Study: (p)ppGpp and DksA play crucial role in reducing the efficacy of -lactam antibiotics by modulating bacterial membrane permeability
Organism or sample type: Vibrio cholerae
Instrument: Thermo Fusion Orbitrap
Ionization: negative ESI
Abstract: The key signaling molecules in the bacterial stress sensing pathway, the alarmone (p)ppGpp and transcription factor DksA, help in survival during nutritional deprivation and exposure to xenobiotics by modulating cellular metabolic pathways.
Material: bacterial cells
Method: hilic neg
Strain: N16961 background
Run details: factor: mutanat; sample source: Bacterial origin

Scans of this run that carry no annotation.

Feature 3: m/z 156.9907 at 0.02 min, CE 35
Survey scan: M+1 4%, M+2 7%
DOMINANT [over 70%]: 59.0135

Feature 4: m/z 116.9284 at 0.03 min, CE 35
DOMINANT [over 70%]: 99.9254; 116.9281

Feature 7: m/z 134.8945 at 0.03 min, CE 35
DOMINANT [over 70%]: 134.8941 | MAJOR [30 to 70%]: 99.9254 | TRACE [up to 10%]: 59.9014; 92.9126; 116.9091

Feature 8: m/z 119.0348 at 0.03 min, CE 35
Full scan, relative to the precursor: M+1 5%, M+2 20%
DOMINANT [over 70%]: 59.0135

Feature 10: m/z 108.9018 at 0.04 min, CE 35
DOMINANT [over 70%]: 51.2915; 51.8144; 55.1209; 62.0556; 83.3108; 85.2977; 104.0704

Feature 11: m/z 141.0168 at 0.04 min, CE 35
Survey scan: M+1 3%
DOMINANT [over 70%]: 59.0135

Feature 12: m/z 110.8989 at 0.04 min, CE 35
DOMINANT [over 70%]: 55.6552; 56.1841; 63.7356; 65.8055; 68.7681; 73.9413; 100.2013

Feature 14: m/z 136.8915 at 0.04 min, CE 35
DOMINANT [over 70%]: 136.8913 | MAJOR [30 to 70%]: 99.9251 | MINOR [10 to 30%]: 61.9879; 93.0341

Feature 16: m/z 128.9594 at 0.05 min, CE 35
DOMINANT [over 70%]: 57.1044; 101.4829; 125.1280 | MAJOR [30 to 70%]: 68.5379; 83.8702

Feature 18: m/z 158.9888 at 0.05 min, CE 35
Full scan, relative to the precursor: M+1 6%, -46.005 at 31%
DOMINANT [over 70%]: 59.0135 | TRACE [up to 10%]: 61.0177; 116.9280

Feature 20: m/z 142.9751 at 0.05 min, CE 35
DOMINANT [over 70%]: 59.0135

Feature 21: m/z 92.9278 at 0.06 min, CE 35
DOMINANT [over 70%]: 59.0134; 65.0141 | MAJOR [30 to 70%]: 55.1538; 70.7051

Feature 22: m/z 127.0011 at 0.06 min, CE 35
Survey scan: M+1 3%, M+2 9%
DOMINANT [over 70%]: 59.0135 | TRACE [up to 10%]: 73.4403; 79.2080; 112.3680; 114.9616; 118.1735

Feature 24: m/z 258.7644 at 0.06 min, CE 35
DOMINANT [over 70%]: 108.9016; 110.8987 | MINOR [10 to 30%]: 146.1631; 156.1622; 220.0242; 228.1945; 235.1792; 236.0091 | TRACE [up to 10%]: 59.0134; 128.1160

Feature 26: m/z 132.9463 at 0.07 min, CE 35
DOMINANT [over 70%]: 59.0133 | MINOR [10 to 30%]: 50.9844; 53.8165; 67.1305; 73.5322; 77.5668; 80.4761; 104.5116

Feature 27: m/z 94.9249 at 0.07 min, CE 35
DOMINANT [over 70%]: 53.1495; 63.5864; 74.1197; 82.4941

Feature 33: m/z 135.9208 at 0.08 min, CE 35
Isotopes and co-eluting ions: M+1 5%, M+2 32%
DOMINANT [over 70%]: 61.9880 | MAJOR [30 to 70%]: 99.9253 | MINOR [10 to 30%]: 51.9416; 67.3280; 102.7811; 109.1619; 109.1659; 110.7047; 120.6919

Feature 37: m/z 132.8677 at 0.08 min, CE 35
DOMINANT [over 70%]: 132.8674 | MINOR [10 to 30%]: 59.0133 | TRACE [up to 10%]: 86.0629; 93.0856

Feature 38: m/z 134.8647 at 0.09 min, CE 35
DOMINANT [over 70%]: 134.8648 | MINOR [10 to 30%]: 59.0133 | TRACE [up to 10%]: 57.9280; 63.0576; 82.0800; 99.9251; 107.0497; 114.9178

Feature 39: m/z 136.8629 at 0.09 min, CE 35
DOMINANT [over 70%]: 136.8624 | MINOR [10 to 30%]: 61.9879; 93.0341; 99.9254 | TRACE [up to 10%]: 55.9528; 59.9812

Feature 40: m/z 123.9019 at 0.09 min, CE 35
DOMINANT [over 70%]: 123.9016 | MINOR [10 to 30%]: 53.8279; 60.4473; 67.5916; 78.0034; 88.3239; 90.6675; 97.2536; 98.4787; 105.7264

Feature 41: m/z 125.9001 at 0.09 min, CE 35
DOMINANT [over 70%]: 125.8991 | MAJOR [30 to 70%]: 68.9952 | MINOR [10 to 30%]: 61.9961; 104.9245

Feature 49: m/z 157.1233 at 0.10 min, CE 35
DOMINANT [over 70%]: 59.0135

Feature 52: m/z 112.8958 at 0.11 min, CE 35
DOMINANT [over 70%]: 50.9122; 68.9953 | MAJOR [30 to 70%]: 50.7252; 50.8198; 53.6140; 69.3711; 72.6778; 84.2154; 91.9469

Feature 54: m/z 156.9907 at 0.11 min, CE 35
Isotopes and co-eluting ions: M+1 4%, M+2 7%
DOMINANT [over 70%]: 59.0135

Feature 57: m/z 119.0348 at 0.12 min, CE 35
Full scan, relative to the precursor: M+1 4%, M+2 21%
DOMINANT [over 70%]: 59.0135

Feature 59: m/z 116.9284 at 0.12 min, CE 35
DOMINANT [over 70%]: 99.9254; 116.9281 | MINOR [10 to 30%]: 59.0134 | TRACE [up to 10%]: 84.9094; 96.1129

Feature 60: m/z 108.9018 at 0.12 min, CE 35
DOMINANT [over 70%]: 62.9051; 67.3447; 69.1705; 70.7482; 72.1470; 74.6451; 76.5315; 84.3144; 86.2784; 95.9059; 99.8527

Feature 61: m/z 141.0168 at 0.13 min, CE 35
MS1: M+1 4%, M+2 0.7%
DOMINANT [over 70%]: 59.0135

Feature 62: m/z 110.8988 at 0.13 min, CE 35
DOMINANT [over 70%]: 60.6067; 67.6190; 70.2521

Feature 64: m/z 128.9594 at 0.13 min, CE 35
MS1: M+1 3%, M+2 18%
DOMINANT [over 70%]: 50.3750; 53.9708; 55.5624; 55.6784; 57.4851; 63.2531; 67.1195; 68.5811; 69.2848; 75.2157; 97.7896; 109.3084

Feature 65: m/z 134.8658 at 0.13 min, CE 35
DOMINANT [over 70%]: 134.8649 | MINOR [10 to 30%]: 59.0133 | TRACE [up to 10%]: 60.0630; 61.0439; 98.9004; 99.9253; 107.0495; 121.9967

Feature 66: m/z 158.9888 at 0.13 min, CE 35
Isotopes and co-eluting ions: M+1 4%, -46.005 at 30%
DOMINANT [over 70%]: 59.0135 | TRACE [up to 10%]: 61.0176

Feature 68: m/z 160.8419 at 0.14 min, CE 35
DOMINANT [over 70%]: 160.8416 | MINOR [10 to 30%]: 59.0133; 69.9896; 71.0294; 91.0546; 111.8468; 118.0930; 148.9248

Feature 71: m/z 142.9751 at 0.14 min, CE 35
DOMINANT [over 70%]: 59.0135

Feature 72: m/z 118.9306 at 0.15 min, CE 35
DOMINANT [over 70%]: 59.0135

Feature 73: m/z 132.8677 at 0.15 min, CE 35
DOMINANT [over 70%]: 132.8674 | MINOR [10 to 30%]: 59.0135 | TRACE [up to 10%]: 54.9264; 62.9706; 124.0687; 128.1221

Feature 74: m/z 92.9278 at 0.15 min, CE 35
DOMINANT [over 70%]: 65.0140 | MAJOR [30 to 70%]: 59.0133; 63.0381; 79.9295; 89.0052

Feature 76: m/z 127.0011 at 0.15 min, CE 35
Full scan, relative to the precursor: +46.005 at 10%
DOMINANT [over 70%]: 59.0135 | TRACE [up to 10%]: 50.9847; 64.0147; 68.8979; 119.8851; 120.8801

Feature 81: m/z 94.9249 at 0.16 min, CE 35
DOMINANT [over 70%]: 76.9694 | MAJOR [30 to 70%]: 53.3509; 87.8796; 89.9256

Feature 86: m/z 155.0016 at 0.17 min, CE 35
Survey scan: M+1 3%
DOMINANT [over 70%]: 59.0135

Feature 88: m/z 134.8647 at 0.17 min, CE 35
DOMINANT [over 70%]: 134.8649 | MINOR [10 to 30%]: 59.0134; 99.9253 | TRACE [up to 10%]: 55.0154; 59.8960

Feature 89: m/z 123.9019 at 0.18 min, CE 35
DOMINANT [over 70%]: 123.9015 | MINOR [10 to 30%]: 54.0492; 57.0793; 61.9878

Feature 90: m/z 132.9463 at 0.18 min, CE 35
DOMINANT [over 70%]: 59.0135 | MINOR [10 to 30%]: 53.4377; 57.2868; 58.7549; 68.8223; 74.3400; 128.7180

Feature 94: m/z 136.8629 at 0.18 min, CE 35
DOMINANT [over 70%]: 136.8623 | MAJOR [30 to 70%]: 61.9878 | MINOR [10 to 30%]: 51.9322; 85.0047; 91.0225

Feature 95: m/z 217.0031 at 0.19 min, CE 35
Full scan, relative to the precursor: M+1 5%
DOMINANT [over 70%]: 59.0135 | MINOR [10 to 30%]: 174.9916 | TRACE [up to 10%]: 55.8231; 58.6523; 69.6977; 70.3880; 88.6304; 104.0521; 166.6160; 179.4150; 195.4418

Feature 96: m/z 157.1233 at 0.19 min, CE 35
DOMINANT [over 70%]: 59.0135

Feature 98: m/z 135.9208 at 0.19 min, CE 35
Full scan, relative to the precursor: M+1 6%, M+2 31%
DOMINANT [over 70%]: 61.9880 | MINOR [10 to 30%]: 71.0904; 72.0643; 87.8727; 103.9912; 128.0102

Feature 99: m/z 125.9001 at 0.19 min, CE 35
DOMINANT [over 70%]: 68.9953; 125.8991 | MAJOR [30 to 70%]: 117.1052 | MINOR [10 to 30%]: 72.0783

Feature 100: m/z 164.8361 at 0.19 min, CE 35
DOMINANT [over 70%]: 164.8357 | MAJOR [30 to 70%]: 56.6607; 59.1604; 61.1403; 62.4414; 66.2447; 74.7991; 77.8767; 82.1291; 89.4830; 102.3177; 121.0289

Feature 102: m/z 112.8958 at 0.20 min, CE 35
DOMINANT [over 70%]: 68.9952 | MAJOR [30 to 70%]: 51.0438; 51.0771; 51.9347; 61.9641; 68.0710; 94.1244

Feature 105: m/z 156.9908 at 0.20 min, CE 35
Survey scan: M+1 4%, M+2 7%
DOMINANT [over 70%]: 59.0135

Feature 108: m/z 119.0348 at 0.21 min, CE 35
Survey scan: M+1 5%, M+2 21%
DOMINANT [over 70%]: 59.0135

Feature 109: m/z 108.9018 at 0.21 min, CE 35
DOMINANT [over 70%]: 108.9012 | MAJOR [30 to 70%]: 55.4918; 59.0802; 65.6965; 67.5836; 72.0555; 74.4966; 77.4184; 88.1732

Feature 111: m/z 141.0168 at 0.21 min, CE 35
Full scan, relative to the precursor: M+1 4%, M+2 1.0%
DOMINANT [over 70%]: 59.0135

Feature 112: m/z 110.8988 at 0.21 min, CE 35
DOMINANT [over 70%]: 69.1464; 83.7578; 87.7583; 106.4493

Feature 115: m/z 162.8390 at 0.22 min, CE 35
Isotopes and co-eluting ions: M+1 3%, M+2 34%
DOMINANT [over 70%]: 162.8384 | MINOR [10 to 30%]: 61.9878 | TRACE [up to 10%]: 67.9286; 121.0206; 124.9072; 158.0775

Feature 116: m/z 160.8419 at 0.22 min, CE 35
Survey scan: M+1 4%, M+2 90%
DOMINANT [over 70%]: 160.8416 | MINOR [10 to 30%]: 59.0134; 60.0167 | TRACE [up to 10%]: 61.9878; 92.9709; 93.9491; 110.0657

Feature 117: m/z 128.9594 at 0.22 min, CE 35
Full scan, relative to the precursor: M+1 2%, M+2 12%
DOMINANT [over 70%]: 56.6206; 56.7809; 58.0018; 62.6396; 64.3161; 66.8401; 74.4573; 123.3757

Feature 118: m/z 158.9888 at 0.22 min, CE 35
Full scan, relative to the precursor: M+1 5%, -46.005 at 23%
DOMINANT [over 70%]: 59.0135 | TRACE [up to 10%]: 61.0176

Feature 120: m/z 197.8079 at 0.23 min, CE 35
DOMINANT [over 70%]: 162.8384 | MAJOR [30 to 70%]: 59.0134 | MINOR [10 to 30%]: 58.0439; 68.8826; 88.1172; 119.0164; 150.0016; 150.9089; 197.8076

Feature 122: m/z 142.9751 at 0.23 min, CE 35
DOMINANT [over 70%]: 59.0135

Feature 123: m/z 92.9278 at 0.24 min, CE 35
DOMINANT [over 70%]: 59.0134; 65.0141 | MAJOR [30 to 70%]: 53.1205; 55.1169; 60.0313; 68.6162; 76.2123; 76.6409

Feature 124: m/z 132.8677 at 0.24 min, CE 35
DOMINANT [over 70%]: 132.8674 | MAJOR [30 to 70%]: 59.0135 | TRACE [up to 10%]: 50.1005; 53.9205; 55.7683; 64.1654; 79.4087; 89.5238; 109.3748; 113.8237

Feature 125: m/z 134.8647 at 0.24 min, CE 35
DOMINANT [over 70%]: 134.8649 | MINOR [10 to 30%]: 59.0134 | TRACE [up to 10%]: 55.9910; 97.1046; 113.0380

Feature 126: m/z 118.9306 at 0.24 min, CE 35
DOMINANT [over 70%]: 59.0135

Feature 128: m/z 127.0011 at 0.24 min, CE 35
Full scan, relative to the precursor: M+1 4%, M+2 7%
DOMINANT [over 70%]: 59.0135 | TRACE [up to 10%]: 51.3783; 53.3640; 56.6437; 63.8579; 64.4332; 71.2113; 72.9143

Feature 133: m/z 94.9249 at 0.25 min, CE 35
DOMINANT [over 70%]: 50.5931; 63.3564; 63.8171; 66.2320; 66.4333; 70.4311; 71.3095; 76.9695; 89.8878

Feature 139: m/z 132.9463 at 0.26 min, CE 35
DOMINANT [over 70%]: 59.0134 | MAJOR [30 to 70%]: 73.0959 | MINOR [10 to 30%]: 101.0707

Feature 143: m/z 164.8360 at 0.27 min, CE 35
DOMINANT [over 70%]: 164.8353 | MINOR [10 to 30%]: 79.0718; 160.9408

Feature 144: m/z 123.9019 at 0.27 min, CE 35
DOMINANT [over 70%]: 123.9014 | MAJOR [30 to 70%]: 51.1518; 51.5396; 55.7261; 55.9059; 58.5514; 67.2609; 74.0553; 107.2012 | MINOR [10 to 30%]: 63.3220

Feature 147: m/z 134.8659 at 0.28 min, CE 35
DOMINANT [over 70%]: 134.8650 | MINOR [10 to 30%]: 59.0133; 65.9201; 72.0007; 75.9414; 99.9249; 107.0495 | TRACE [up to 10%]: 81.9507; 92.0965; 93.0096

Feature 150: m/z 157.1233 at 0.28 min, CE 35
DOMINANT [over 70%]: 59.0135

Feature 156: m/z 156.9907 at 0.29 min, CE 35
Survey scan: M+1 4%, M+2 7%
DOMINANT [over 70%]: 59.0135

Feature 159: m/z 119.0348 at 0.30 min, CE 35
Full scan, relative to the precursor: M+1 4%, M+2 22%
DOMINANT [over 70%]: 59.0135

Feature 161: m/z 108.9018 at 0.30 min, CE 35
DOMINANT [over 70%]: 53.0575; 54.9034; 102.0694; 108.9016

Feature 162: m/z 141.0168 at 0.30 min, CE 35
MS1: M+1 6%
DOMINANT [over 70%]: 59.0135

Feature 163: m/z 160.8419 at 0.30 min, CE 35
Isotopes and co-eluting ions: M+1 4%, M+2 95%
DOMINANT [over 70%]: 160.8416 | MINOR [10 to 30%]: 59.0134 | TRACE [up to 10%]: 54.9300; 58.9689; 115.0807; 125.0393

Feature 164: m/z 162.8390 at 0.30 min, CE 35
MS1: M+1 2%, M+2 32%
DOMINANT [over 70%]: 162.8387 | MINOR [10 to 30%]: 61.9878 | TRACE [up to 10%]: 55.0440; 65.0139; 115.0919

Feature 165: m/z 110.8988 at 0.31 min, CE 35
DOMINANT [over 70%]: 77.4705; 88.7900; 95.6452

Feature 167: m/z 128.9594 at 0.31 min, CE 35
DOMINANT [over 70%]: 56.3393; 58.1229; 59.2372; 62.3982; 74.8453; 83.4464; 113.1507; 119.8203

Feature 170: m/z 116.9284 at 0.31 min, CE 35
DOMINANT [over 70%]: 99.9254 | MAJOR [30 to 70%]: 59.0133; 116.9279 | MINOR [10 to 30%]: 102.9103

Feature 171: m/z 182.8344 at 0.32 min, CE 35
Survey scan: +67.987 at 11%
DOMINANT [over 70%]: 108.9015 | MINOR [10 to 30%]: 68.0015; 118.1341; 149.9813; 149.9875; 150.0124

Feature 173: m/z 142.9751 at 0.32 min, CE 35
DOMINANT [over 70%]: 59.0135

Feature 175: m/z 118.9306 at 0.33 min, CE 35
DOMINANT [over 70%]: 59.0135

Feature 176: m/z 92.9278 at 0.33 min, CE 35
DOMINANT [over 70%]: 59.0134; 65.0139 | MAJOR [30 to 70%]: 53.8924; 68.8837; 68.9389

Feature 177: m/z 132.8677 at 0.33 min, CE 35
DOMINANT [over 70%]: 132.8675 | MAJOR [30 to 70%]: 59.0135 | MINOR [10 to 30%]: 55.0261; 65.9099

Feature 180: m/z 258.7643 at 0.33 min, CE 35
DOMINANT [over 70%]: 108.9016; 110.8987 | MINOR [10 to 30%]: 67.0894; 81.0705; 192.9077; 199.1700; 207.0172; 234.2072; 254.1220 | TRACE [up to 10%]: 68.0409; 97.0465; 125.8573

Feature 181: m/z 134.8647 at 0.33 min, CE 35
DOMINANT [over 70%]: 134.8649 | MINOR [10 to 30%]: 59.0134; 76.0047; 107.0496

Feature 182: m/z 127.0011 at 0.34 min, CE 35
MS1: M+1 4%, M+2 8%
DOMINANT [over 70%]: 59.0135 | MINOR [10 to 30%]: 72.7488 | TRACE [up to 10%]: 51.9588; 72.4796; 76.2230; 94.8366; 100.5544; 119.8966; 123.5112

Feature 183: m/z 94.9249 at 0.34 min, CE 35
DOMINANT [over 70%]: 51.2257; 56.4109; 57.6412; 62.5968; 72.1777; 76.9697; 84.3366
